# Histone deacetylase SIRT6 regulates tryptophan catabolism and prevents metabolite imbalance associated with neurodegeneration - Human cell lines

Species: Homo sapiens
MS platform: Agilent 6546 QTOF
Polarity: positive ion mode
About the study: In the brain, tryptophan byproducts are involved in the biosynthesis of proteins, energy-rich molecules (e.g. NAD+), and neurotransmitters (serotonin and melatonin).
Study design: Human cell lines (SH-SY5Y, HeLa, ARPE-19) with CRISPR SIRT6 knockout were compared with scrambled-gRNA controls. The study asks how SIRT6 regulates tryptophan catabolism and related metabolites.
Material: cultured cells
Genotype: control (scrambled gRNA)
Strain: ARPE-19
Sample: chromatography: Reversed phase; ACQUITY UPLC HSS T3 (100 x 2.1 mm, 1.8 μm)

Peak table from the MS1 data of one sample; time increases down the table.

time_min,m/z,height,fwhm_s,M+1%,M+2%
7.09,996.513,2.2e4,8,-,-
7.09,765.783,2.0e4,9,-,-
7.09,949.287,1.9e4,5,-,-
7.09,942.606,1.9e4,5,-,-
7.12,247.144,1.6e5,5,-,-
7.12,873.037,1.3e5,11,-,-
7.12,457.111,9.3e4,5,-,-
7.12,875.177,7.4e4,11,-,-
7.12,254.102,5.9e4,5,-,-
7.12,875.319,5.8e4,11,-,-
7.12,753.662,4.7e4,9,-,-
7.12,917.479,4.5e4,10,-,-
7.12,247.111,3.9e4,5,-,-
7.12,917.050,3.6e4,13,-,-
7.12,877.605,3.2e4,14,-,-
7.12,830.428,3.1e4,10,155,-
7.12,917.763,3.1e4,13,-,-
7.12,916.764,2.9e4,9,-,-
7.12,754.092,2.7e4,8,-,-
7.12,722.236,2.6e4,8,-,-
7.12,712.513,2.1e4,8,-,-
7.12,831.265,1.9e4,8,-,-
7.12,754.234,1.9e4,5,-,-
7.14,874.894,1.5e5,11,-,-
7.14,153.138,1.4e5,5,-,-
7.14,875.036,9.9e4,11,-,-
7.14,917.337,5.0e4,9,33,-
7.14,917.194,4.9e4,9,41,-
7.14,414.188,4.1e4,5,-,-
7.14,917.621,3.9e4,11,-,-
7.14,712.083,3.3e4,10,-,-
7.14,172.097,3.0e4,5,-,-
7.14,917.906,2.6e4,13,-,-
7.14,711.939,2.5e4,9,-,-
7.14,882.032,1.9e4,8,-,-
7.14,802.671,1.8e4,5,-,-
7.14,185.078,1.7e4,31,-,-
7.16,764.414,1.3e5,8,116,-
7.16,537.199,1.1e5,5,-,-
7.16,764.288,8.8e4,6,-,-
7.16,765.286,7.6e4,8,-,-
7.16,191.626,6.9e4,5,-,-
7.16,877.897,6.0e4,11,56,33
7.16,764.161,4.7e4,9,-,-
7.16,877.753,4.5e4,11,74,36
7.16,263.140,3.5e4,9,-,-
7.16,237.073,3.4e4,5,-,-
7.16,877.318,2.5e4,13,-,-
7.16,877.036,2.4e4,15,-,-
7.16,877.175,2.2e4,14,-,-
7.16,881.603,2.0e4,8,74,-
7.16,268.151,2.0e4,11,-,-
7.18,400.209,8.4e4,5,-,-
7.18,178.061,7.0e4,5,-,-
7.18,878.184,6.0e4,10,53,29
7.18,878.467,4.6e4,14,53,40
7.18,363.162,4.2e4,5,-,-
7.18,878.610,3.8e4,11,-,-
7.18,877.464,3.2e4,9,-,-
7.18,401.204,2.2e4,8,-,-
7.18,885.180,2.0e4,6,-,-
7.18,881.460,2.0e4,6,81,78
7.20,320.590,1.5e5,6,34,-
7.20,212.089,1.1e5,5,-,-
7.20,878.038,6.0e4,13,48,31
7.20,878.324,5.1e4,13,48,30
7.20,318.201,2.0e4,8,-,-
7.20,345.213,1.8e4,6,-,-
7.20,885.039,1.8e4,6,-,-
7.22,360.212,3.4e4,5,-,-
7.22,252.123,3.4e4,5,-,-
7.22,433.204,3.0e4,6,-,-
7.24,208.133,1.1e5,5,-,-
7.24,220.063,6.1e4,5,-,-
7.24,262.118,5.1e4,5,-,-
7.24,181.067,4.7e4,10,-,-
7.24,59.049,3.9e4,6,-,-
7.24,160.133,2.6e4,5,-,-
7.24,373.157,2.4e4,5,-,-
7.24,832.419,2.3e4,13,-,-
7.24,398.193,2.1e4,8,-,-
7.26,73.065,9.9e4,8,-,-
7.26,166.143,5.6e4,5,-,-
7.26,187.073,5.3e4,6,-,-
7.26,131.106,4.7e4,6,-,-
7.28,371.227,8.5e4,5,-,-
7.28,409.183,7.7e4,5,20,-
7.28,388.956,5.9e4,5,42,-
7.28,302.207,5.7e4,6,-,-
7.28,389.206,5.5e4,5,-,-
7.28,270.133,4.8e4,5,-,-
7.28,288.191,4.6e4,5,-,-
7.28,518.272,3.8e4,5,87,-
7.28,357.024,3.2e4,6,-,-
7.28,379.005,2.7e4,6,-,-
7.28,136.112,2.0e4,6,-,-
7.30,200.091,1.1e5,5,-,-
7.30,267.167,9.6e4,9,-,-
7.30,223.094,5.2e4,5,-,-
7.30,233.128,3.5e4,9,-,-
7.30,328.222,3.2e4,8,-,-
7.30,183.101,3.0e4,5,-,-
7.30,192.032,2.4e4,13,-,-
7.30,141.958,2.2e4,56,-,-
7.30,218.138,1.9e4,8,-,-
7.32,490.130,1.0e5,9,23,-
7.32,421.174,8.4e4,5,-,-
7.32,502.512,5.5e4,5,-,-
7.32,502.261,5.0e4,6,62,-
7.32,280.960,3.4e4,54,-,-
7.32,383.228,2.9e4,14,-,-
7.32,86.096,2.8e4,64,-,-
7.32,472.119,2.6e4,9,-,-
7.32,257.247,2.5e4,304,-,-
7.32,441.233,1.9e4,13,-,-
7.35,334.139,1.1e5,5,-,-
7.35,422.158,7.3e4,5,22,-
7.35,529.984,4.5e4,30,-,-
7.35,404.148,3.9e4,5,-,-
7.35,225.073,3.5e4,5,-,-
7.35,374.165,3.5e4,4,-,-
7.35,426.130,3.3e4,5,-,-
7.37,320.123,7.4e4,5,-,-
7.37,346.196,4.6e4,8,-,-
7.37,398.135,4.2e4,5,-,-
7.37,376.153,3.9e4,5,-,-
7.37,467.194,3.2e4,5,-,-
7.37,251.123,2.7e4,5,-,-
7.37,589.287,1.8e4,5,-,-
7.39,73.065,6.6e4,6,-,-
7.39,402.232,2.1e4,6,-,-
7.41,262.110,1.1e5,5,-,-
7.41,192.065,8.8e4,5,-,-
7.41,217.154,6.6e4,5,-,-
7.41,407.188,5.0e4,6,-,-
7.41,477.230,3.4e4,8,26,-
7.41,322.139,3.3e4,5,-,-
7.41,182.985,3.2e4,64,-,-
7.41,344.121,2.6e4,5,-,-
7.43,378.214,7.1e4,5,-,-
7.43,281.095,5.5e4,5,-,-
7.43,115.075,2.6e4,6,-,-
7.45,215.125,1.6e5,11,11,-
7.45,399.127,7.0e4,5,-,-
7.45,379.197,5.2e4,5,-,-
7.45,321.987,4.8e4,31,-,-
7.45,384.141,2.8e4,5,-,-
7.45,143.070,2.8e4,6,-,-
7.45,244.657,2.6e4,5,-,-
7.45,950.934,2.4e4,5,100,-
7.45,193.143,2.4e4,14,-,-
7.45,634.292,2.2e4,5,93,-
7.45,239.236,2.1e4,59,-,-
7.45,143.039,1.8e4,50,-,-
7.47,415.253,8.2e4,6,-,-
7.47,453.208,6.7e4,5,-,-
7.47,379.221,4.9e4,6,-,-
7.47,378.165,2.9e4,5,-,-
7.47,257.099,2.3e4,5,-,-
7.47,145.049,1.8e4,53,-,-
7.49,156.042,3.7e4,29,-,-
7.49,290.196,2.7e4,9,-,-
7.49,366.131,2.0e4,5,-,-
7.49,253.115,1.8e4,5,-,-
7.49,607.921,1.8e4,50,-,-
7.51,178.086,9.8e4,16,13,-
7.51,301.474,8.5e4,56,23,-
7.51,243.133,7.4e4,5,-,-
7.51,304.211,5.6e4,4,-,-
7.51,90.976,5.6e4,26,-,-
7.51,410.104,5.2e4,5,-,-
7.51,236.163,2.9e4,5,-,-
7.51,385.244,2.4e4,6,-,-
7.51,265.115,2.2e4,5,-,-
7.51,267.167,2.2e4,5,-,-
7.51,158.117,2.0e4,5,-,-
7.51,578.920,1.8e4,50,-,-
7.53,211.144,8.9e4,5,-,-
7.53,218.078,5.4e4,14,14,-
7.53,536.278,2.6e4,5,-,-
7.53,114.066,2.1e4,432,-,-
7.55,521.256,3.6e4,6,-,-
7.55,334.139,3.4e4,5,-,-
7.55,118.094,3.3e4,35,-,-
7.55,133.105,2.3e4,60,-,-
7.55,102.055,2.0e4,59,-,-
7.55,167.033,1.9e4,5,-,-
7.57,444.125,1.6e5,5,25,-
7.57,414.224,1.6e5,5,19,-
7.57,160.133,1.5e5,5,-,-
7.57,436.206,7.3e4,5,-,-
7.57,756.410,5.4e4,5,-,-
7.57,461.253,5.1e4,5,-,-
7.57,451.214,4.7e4,5,-,-
7.57,342.238,3.7e4,9,22,-
7.57,282.191,3.0e4,5,-,-
7.57,287.146,2.5e4,5,-,-
7.57,329.149,2.5e4,5,-,-
7.57,446.259,2.0e4,6,-,-
7.60,105.033,1.3e5,5,-,-
7.60,281.095,6.9e4,5,-,-
7.60,224.029,3.9e4,5,-,-
7.60,561.239,3.4e4,4,-,-
7.60,601.333,2.9e4,14,34,-
7.60,558.276,2.5e4,5,-,-
7.60,261.087,2.4e4,39,-,-
7.60,206.055,1.9e4,51,-,-
7.62,459.279,7.8e4,5,-,-
7.62,161.034,7.0e4,5,-,-
7.62,497.235,5.7e4,5,-,-
7.62,633.395,5.2e4,6,35,-
7.62,139.052,4.8e4,5,-,-
7.62,317.201,3.2e4,5,-,-
7.62,191.008,2.8e4,8,-,-
7.62,330.238,2.0e4,6,-,-
7.62,153.052,2.0e4,10,-,-
7.62,455.158,1.9e4,5,-,-
7.62,111.020,1.9e4,49,-,-
7.64,343.129,8.1e4,5,-,-
7.64,690.976,5.4e4,8,25,-
7.64,297.087,5.1e4,8,-,-
7.64,187.060,3.4e4,5,-,-
7.64,275.106,3.3e4,8,-,-
7.64,370.486,3.3e4,6,61,-
7.64,267.042,3.2e4,8,-,-
7.64,304.165,2.9e4,5,-,-
7.64,353.115,2.2e4,6,-,-
7.64,242.060,1.8e4,8,-,-
7.66,373.061,1.5e5,5,-,-
7.66,379.069,9.5e4,6,19,-
7.66,335.361,6.5e4,5,-,-
7.66,895.011,2.6e4,5,-,-
7.70,203.139,1.5e5,6,-,-
7.70,111.117,3.8e4,5,-,-
7.70,565.282,3.7e4,5,33,-
7.70,160.096,2.9e4,5,-,-
7.70,380.179,2.8e4,8,-,-
7.70,282.112,2.6e4,5,-,-
7.70,360.191,2.4e4,11,-,-
7.70,425.275,2.4e4,9,-,-
7.70,245.095,2.2e4,5,-,-
7.70,358.196,1.8e4,6,-,-
7.72,180.102,1.1e5,5,-,-
7.72,428.203,1.0e5,5,-,-
7.72,202.084,9.0e4,5,-,-
7.72,450.185,6.5e4,5,-,-
7.72,495.240,3.2e4,6,-,-
7.72,267.131,2.8e4,5,-,-
7.72,167.012,2.8e4,56,-,-
7.72,615.827,2.3e4,5,-,-
7.72,332.217,1.9e4,11,-,-
7.72,302.149,1.8e4,10,-,-
7.74,520.332,1.6e5,5,30,-
7.74,289.100,1.0e5,5,-,-
7.74,243.133,7.1e4,5,-,-
7.74,452.180,5.4e4,5,-,-
7.74,503.305,5.0e4,5,-,-
7.74,280.154,5.0e4,5,-,-
7.74,541.261,3.6e4,5,-,-
7.74,265.114,2.0e4,5,-,-
7.76,229.104,1.1e5,6,-,-
7.76,334.222,9.5e4,6,-,-
7.76,220.063,6.2e4,5,-,-
7.76,162.112,3.3e4,21,-,-
7.76,302.207,2.9e4,9,-,-
7.76,104.107,2.3e4,19,-,-
7.78,279.170,1.5e5,5,-,-
7.78,302.196,1.3e5,8,18,-
7.78,150.127,1.0e5,6,-,-
7.78,241.109,8.0e4,9,28,-
7.78,274.110,6.9e4,5,-,-
7.78,90.976,6.3e4,23,-,-
7.78,320.242,5.3e4,4,-,-
7.78,209.078,2.4e4,5,-,-
7.78,481.210,2.2e4,10,41,-
7.78,194.117,2.1e4,19,-,-
7.78,421.150,2.0e4,5,-,-
7.78,151.035,1.9e4,50,-,-
7.78,104.070,1.8e4,54,-,-
7.80,89.507,1.5e5,56,-,-
7.80,264.195,3.8e4,5,-,-
7.80,609.307,3.7e4,5,-,-
7.80,251.089,3.2e4,5,-,-
7.80,125.986,2.4e4,56,-,-
7.80,416.249,2.1e4,5,-,-
7.83,73.532,8.0e4,56,-,-
7.83,398.819,4.6e4,6,54,-
7.83,72.081,2.1e4,55,-,-
7.83,387.173,1.9e4,5,-,-
7.83,338.167,1.8e4,5,-,-
7.83,83.060,1.7e4,48,-,-
7.85,136.075,1.3e5,6,-,-
7.85,606.919,1.0e5,55,-,-
7.85,564.358,9.5e4,5,31,-
7.85,275.102,4.2e4,5,-,-
7.85,547.331,3.8e4,5,-,-
7.85,296.151,3.7e4,5,-,-
7.85,360.212,3.6e4,6,18,29
7.85,374.228,3.4e4,6,-,-
7.85,80.948,2.7e4,19,-,-
7.85,539.266,2.5e4,5,-,-
7.85,585.287,2.5e4,5,-,-
7.85,359.228,2.3e4,8,-,-
7.85,65.012,2.0e4,50,-,-
7.85,935.038,1.9e4,11,-,-
7.85,934.968,1.8e4,11,-,-
7.87,158.003,5.9e4,58,-,-
7.87,475.324,5.5e4,5,-,-
7.87,584.501,4.5e4,6,-,-
7.87,584.701,3.2e4,5,-,-
7.87,584.299,2.8e4,5,-,-
7.87,730.373,2.4e4,5,-,-
7.87,126.022,2.0e4,51,-,-
7.87,584.901,1.9e4,5,-,-
7.89,156.042,4.0e4,20,-,-
7.89,570.348,3.4e4,5,-,-
7.89,91.504,2.9e4,53,-,-
7.89,423.498,2.8e4,6,66,-
7.89,158.961,2.2e4,49,-,-
7.89,253.141,2.0e4,13,-,-
7.91,174.112,1.1e5,5,14,-
7.91,199.094,7.7e4,10,-,-
7.91,196.094,6.0e4,5,-,-
7.91,197.078,3.9e4,5,-,-
7.93,412.209,1.2e5,8,19,-
7.93,613.339,9.3e4,5,-,-
7.93,434.190,5.4e4,8,-,-
7.93,160.097,4.5e4,5,-,-
7.93,682.541,2.4e4,5,145,-
7.93,821.345,1.8e4,6,-,-
7.95,819.046,1.6e5,8,-,-
7.95,819.147,1.6e5,8,-,-
7.95,868.367,1.5e5,6,89,-
7.95,272.128,1.4e5,5,26,-
7.95,909.937,1.3e5,15,-,-
7.95,818.946,1.3e5,8,-,-
7.95,744.679,1.2e5,8,-,-
7.95,744.771,1.2e5,8,-,-
7.95,819.247,1.2e5,8,-,-
7.95,909.828,1.2e5,8,-,-
7.95,210.110,1.1e5,6,-,-
7.95,744.588,1.1e5,8,-,-
7.95,744.862,1.0e5,8,-,-
7.95,818.846,9.3e4,8,93,-
7.95,857.470,8.7e4,8,-,-
7.95,879.357,8.4e4,5,85,-
7.95,744.953,8.3e4,8,-,-
7.95,910.273,7.6e4,8,-,-
7.95,909.717,7.1e4,8,188,-
7.95,744.497,7.1e4,8,-,-
7.95,543.249,6.8e4,5,-,-
7.95,819.448,5.9e4,8,-,-
7.95,745.044,5.5e4,8,-,-
7.95,682.707,5.0e4,8,-,-
7.95,188.128,4.6e4,5,-,-
7.95,682.790,4.6e4,8,-,-
7.95,682.623,4.5e4,8,65,-
7.95,818.746,4.4e4,6,-,-
7.95,819.548,3.9e4,8,-,-
7.95,909.605,3.5e4,8,-,-
7.95,744.406,3.3e4,6,-,-
7.95,910.496,3.3e4,8,-,-
7.95,251.088,3.1e4,5,-,-
7.95,779.975,2.9e4,6,-,-
7.95,824.748,2.5e4,5,-,-
7.95,824.848,2.2e4,5,-,-
7.95,916.274,2.1e4,5,-,-
7.95,824.947,2.1e4,5,-,-
7.95,819.649,2.0e4,5,-,-
7.95,912.269,2.0e4,5,84,-
7.95,824.648,1.9e4,5,-,-
7.95,825.049,1.8e4,5,-,-
7.97,996.407,1.5e5,10,-,-
7.97,712.079,1.5e5,9,-,-
7.97,766.546,1.5e5,10,-,-
7.97,766.931,1.5e5,10,-,-
7.97,712.008,1.5e5,10,-,-
7.97,830.340,1.4e5,10,135,-
7.97,996.607,1.4e5,9,-,-
7.97,711.936,1.3e5,10,-,-
7.97,767.008,1.1e5,10,-,-
7.97,905.734,1.1e5,10,-,-
7.97,996.206,1.0e5,10,93,-
7.97,830.257,1.0e5,10,220,-
7.97,779.609,9.3e4,8,-,-
7.97,779.518,9.1e4,8,-,-
7.97,779.426,8.6e4,8,-,-
7.97,779.701,8.3e4,8,-,-
7.97,857.369,8.2e4,9,-,-
7.97,952.632,7.7e4,9,-,-
7.97,857.570,7.6e4,8,-,-
7.97,952.520,7.3e4,9,-,-
7.97,714.642,7.1e4,8,-,-
7.97,857.269,6.9e4,8,58,-
7.97,905.643,6.9e4,9,-,-
7.97,779.792,6.7e4,8,-,-
7.97,714.726,6.6e4,8,-,-
7.97,711.793,6.2e4,10,122,-
7.97,664.541,6.1e4,9,-,-
7.97,952.405,6.0e4,28,113,-
